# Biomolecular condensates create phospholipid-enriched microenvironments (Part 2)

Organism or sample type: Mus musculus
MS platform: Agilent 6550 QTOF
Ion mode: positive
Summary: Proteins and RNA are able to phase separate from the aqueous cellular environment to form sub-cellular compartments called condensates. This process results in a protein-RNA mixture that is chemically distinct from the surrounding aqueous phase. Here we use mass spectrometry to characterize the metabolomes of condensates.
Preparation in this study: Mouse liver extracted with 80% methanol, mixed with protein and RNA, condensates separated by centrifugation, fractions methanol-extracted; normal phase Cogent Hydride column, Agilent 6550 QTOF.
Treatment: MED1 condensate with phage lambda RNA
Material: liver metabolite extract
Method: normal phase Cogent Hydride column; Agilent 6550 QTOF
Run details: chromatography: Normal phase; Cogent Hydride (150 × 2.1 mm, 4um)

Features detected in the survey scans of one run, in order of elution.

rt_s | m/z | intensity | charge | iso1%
8 | 297.3 | 5.2e3 | - | -
8 | 371.3 | 5.0e3 | - | -
8 | 270.2 | 1.4e3 | - | -
8 | 326.3 | 1.3e3 | - | -
8 | 354.3 | 1.0e3 | - | -
9 | 153.1 | 1.9e3 | - | -
9 | 154.1 | 1.0e3 | - | -
9 | 191.1 | 7.2e2 | - | -
11 | 315.3 | 1.2e3 | - | -
11 | 172.1 | 1.2e3 | - | -
11 | 259.2 | 1.2e3 | - | -
11 | 415.4 | 9.0e2 | - | -
12 | 158.2 | 4.4e3 | - | -
12 | 209.2 | 9.2e2 | - | -
12 | 442.4 | 8.1e2 | - | -
12 | 317.2 | 7.5e2 | - | -
13 | 172.1 | 1.4e3 | - | -
13 | 512.5 | 1.3e3 | - | -
13 | 102.1 | 9.2e2 | - | -
13 | 403.3 | 8.2e2 | - | -
13 | 294.2 | 8.1e2 | - | -
14 | 314.3 | 6.0e3 | - | -
14 | 205.1 | 9.9e2 | - | -
14 | 382.4 | 9.4e2 | - | -
14 | 444.4 | 9.3e2 | - | -
14 | 274.2 | 6.6e2 | - | -
15 | 337.3 | 2.0e3 | - | -
15 | 91.1 | 1.2e3 | - | -
15 | 784.5 | 9.1e2 | - | -
15 | 466.4 | 7.2e2 | - | -
15 | 347.3 | 6.7e2 | - | -
16 | 204.2 | 6.5e2 | - | -
17 | 295.3 | 2.2e3 | - | -
17 | 465.4 | 1.1e3 | - | -
17 | 85.1 | 9.8e2 | - | -
17 | 393.4 | 9.0e2 | - | -
18 | 185.2 | 7.0e3 | - | -
18 | 371.3 | 4.1e3 | - | -
18 | 139.1 | 2.9e3 | - | -
18 | 237.2 | 2.2e3 | - | -
18 | 251.2 | 1.4e3 | - | -
18 | 318.3 | 9.6e2 | - | -
18 | 306.2 | 8.8e2 | - | -
18 | 277.2 | 8.7e2 | - | -
19 | 158.2 | 5.5e3 | - | -
19 | 426.4 | 3.4e3 | - | -
19 | 353.3 | 2.8e3 | - | -
19 | 243.2 | 2.6e3 | - | -
19 | 399.4 | 1.5e3 | - | -
19 | 287.2 | 1.4e3 | - | -
19 | 262.2 | 1.1e3 | - | -
19 | 540.5 | 9.6e2 | - | -
19 | 552.6 | 9.3e2 | - | -
19 | 421.4 | 8.3e2 | - | -
19 | 580.6 | 7.9e2 | - | -
19 | 493.5 | 7.9e2 | - | -
19 | 424.4 | 7.7e2 | - | -
19 | 373.3 | 7.5e2 | - | -
19 | 511.5 | 7.0e2 | - | -
20 | 401.3 | 7.2e2 | - | -
21 | 439.4 | 1.5e3 | - | -
21 | 305.2 | 7.7e2 | - | -
21 | 299.3 | 5.3e2 | - | -
22 | 125.1 | 2.2e3 | - | -
22 | 326.3 | 1.3e3 | - | -
22 | 329.3 | 1.3e3 | - | -
22 | 332.3 | 1.0e3 | - | -
22 | 498.5 | 9.7e2 | - | -
22 | 193.2 | 7.7e2 | - | -
22 | 430.4 | 7.0e2 | - | -
22 | 494.5 | 6.6e2 | - | -
23 | 371.3 | 4.8e3 | - | -
23 | 225.2 | 2.9e3 | - | -
23 | 343.3 | 1.4e3 | - | -
23 | 509.5 | 9.3e2 | - | -
23 | 477.4 | 8.8e2 | - | -
23 | 405.3 | 8.0e2 | - | -
23 | 389.3 | 7.4e2 | - | -
24 | 426.4 | 3.3e3 | - | -
24 | 249.2 | 1.1e3 | - | -
24 | 525.5 | 8.3e2 | - | -
25 | 115.1 | 3.6e3 | - | -
25 | 391.3 | 3.4e3 | - | -
25 | 246.2 | 2.1e3 | - | -
25 | 365.3 | 1.5e3 | - | -
25 | 382.4 | 1.4e3 | - | -
25 | 482.5 | 1.3e3 | - | -
25 | 305.2 | 1.2e3 | - | -
25 | 524.5 | 1.2e3 | - | -
25 | 234.2 | 1.0e3 | - | -
25 | 226.2 | 8.9e2 | - | -
25 | 163.1 | 8.4e2 | - | -
25 | 334.3 | 7.6e2 | - | -
25 | 484.5 | 6.8e2 | - | -
27 | 326.3 | 1.3e3 | - | -
27 | 566.6 | 1.1e3 | - | -
27 | 554.5 | 7.3e2 | - | -
27 | 537.5 | 6.7e2 | - | -
27 | 203.2 | 6.6e2 | - | -
28 | 81.1 | 9.5e2 | - | -
28 | 151.1 | 8.8e2 | - | -
29 | 388.3 | 1.1e3 | - | -
29 | 446.3 | 5.7e2 | - | -
30 | 265.2 | 2.2e3 | - | -
30 | 340.3 | 1.3e3 | - | -
30 | 192.1 | 1.2e3 | - | -
30 | 172.1 | 1.2e3 | - | -
30 | 240.2 | 1.1e3 | - | -
30 | 407.3 | 1.0e3 | - | -
30 | 538.5 | 8.8e2 | - | -
30 | 483.4 | 8.3e2 | - | -
30 | 431.3 | 7.1e2 | - | -
30 | 261.2 | 5.8e2 | - | -
31 | 158.2 | 4.9e3 | - | -
31 | 510.5 | 1.9e3 | - | -
31 | 440.4 | 1.8e3 | - | -
31 | 496.5 | 1.2e3 | - | -
31 | 465.4 | 1.1e3 | - | -
31 | 280.2 | 8.7e2 | - | -
31 | 385.4 | 8.6e2 | - | -
31 | 594.6 | 7.5e2 | - | -
32 | 496.5 | 1.4e3 | - | -
32 | 524.5 | 1.1e3 | - | -
32 | 209.2 | 7.9e2 | - | -
36 | 118.1 | 3.1e4 | - | -
36 | 271.2 | 2.9e4 | - | -
36 | 127.1 | 2.8e4 | - | -
36 | 400.3 | 2.8e4 | - | -
36 | 675.1 | 2.6e4 | 1 | 40
36 | 316.2 | 1.7e4 | - | -
36 | 399.3 | 1.7e4 | - | -
36 | 251.2 | 1.7e4 | - | -
36 | 224.1 | 1.4e4 | - | -
37 | 633.1 | 3.3e4 | 1 | 57
37 | 342.3 | 2.6e4 | - | -
37 | 177.1 | 2.5e4 | - | -
37 | 384.0 | 2.4e4 | - | -
37 | 377.1 | 2.3e4 | - | -
37 | 302.0 | 2.2e4 | - | -
37 | 249.1 | 2.1e4 | - | -
37 | 428.4 | 2.0e4 | - | -
37 | 700.0 | 1.8e4 | - | -
37 | 147.1 | 1.8e4 | - | -
37 | 279.2 | 1.7e4 | - | -
37 | 281.2 | 1.7e4 | - | -
37 | 406.0 | 1.7e4 | - | -
37 | 191.1 | 1.7e4 | - | -
37 | 217.1 | 1.6e4 | - | -
37 | 413.3 | 1.5e4 | - | -
37 | 281.2 | 1.5e4 | - | -
37 | 167.1 | 1.5e4 | - | -
37 | 385.1 | 1.5e4 | - | -
37 | 155.1 | 1.4e4 | - | -
37 | 444.4 | 1.4e4 | - | -
37 | 323.2 | 1.3e4 | - | -
37 | 153.1 | 1.3e4 | - | -
37 | 983.1 | 1.2e4 | - | -
37 | 435.1 | 1.1e4 | - | -
37 | 339.0 | 1.1e4 | - | -
37 | 365.3 | 1.1e4 | - | -
37 | 349.1 | 1.1e4 | - | -
37 | 470.4 | 1.1e4 | - | -
37 | 288.0 | 1.1e4 | - | -
37 | 373.3 | 1.1e4 | - | -
37 | 580.1 | 1.0e4 | - | -
37 | 205.1 | 9.5e3 | - | -
37 | 297.2 | 9.3e3 | - | -
37 | 231.1 | 8.7e3 | - | -
37 | 325.0 | 8.6e3 | - | -
37 | 360.0 | 8.2e3 | - | -
38 | 136.1 | 2.8e4 | - | -
38 | 304.2 | 1.4e4 | - | -
38 | 100.1 | 1.4e4 | - | -
38 | 217.1 | 1.3e4 | - | -
38 | 242.1 | 1.1e4 | - | -
38 | 102.1 | 1.0e4 | - | -
38 | 551.1 | 9.9e3 | - | -
38 | 249.2 | 8.8e3 | - | -
38 | 426.4 | 8.6e3 | - | -
38 | 157.1 | 7.4e3 | - | -
39 | 360.3 | 3.2e4 | - | -
39 | 328.3 | 3.2e4 | - | -
39 | 332.2 | 2.8e4 | - | -
39 | 86.1 | 2.7e4 | - | -
39 | 386.3 | 2.7e4 | 1 | 29
39 | 279.2 | 1.5e4 | - | -
39 | 283.2 | 1.5e4 | - | -
39 | 168.1 | 1.2e4 | - | -
39 | 440.4 | 1.1e4 | - | -
39 | 310.1 | 8.6e3 | - | -
39 | 211.2 | 7.9e3 | - | -
40 | 286.2 | 2.9e4 | - | -
40 | 298.3 | 2.0e4 | - | -
40 | 647.1 | 1.8e4 | - | -
40 | 155.1 | 1.7e4 | - | -
40 | 270.2 | 1.6e4 | - | -
40 | 151.1 | 1.3e4 | - | -
40 | 400.1 | 1.1e4 | - | -
40 | 331.2 | 7.7e3 | - | -
41 | 300.2 | 3.1e4 | - | -
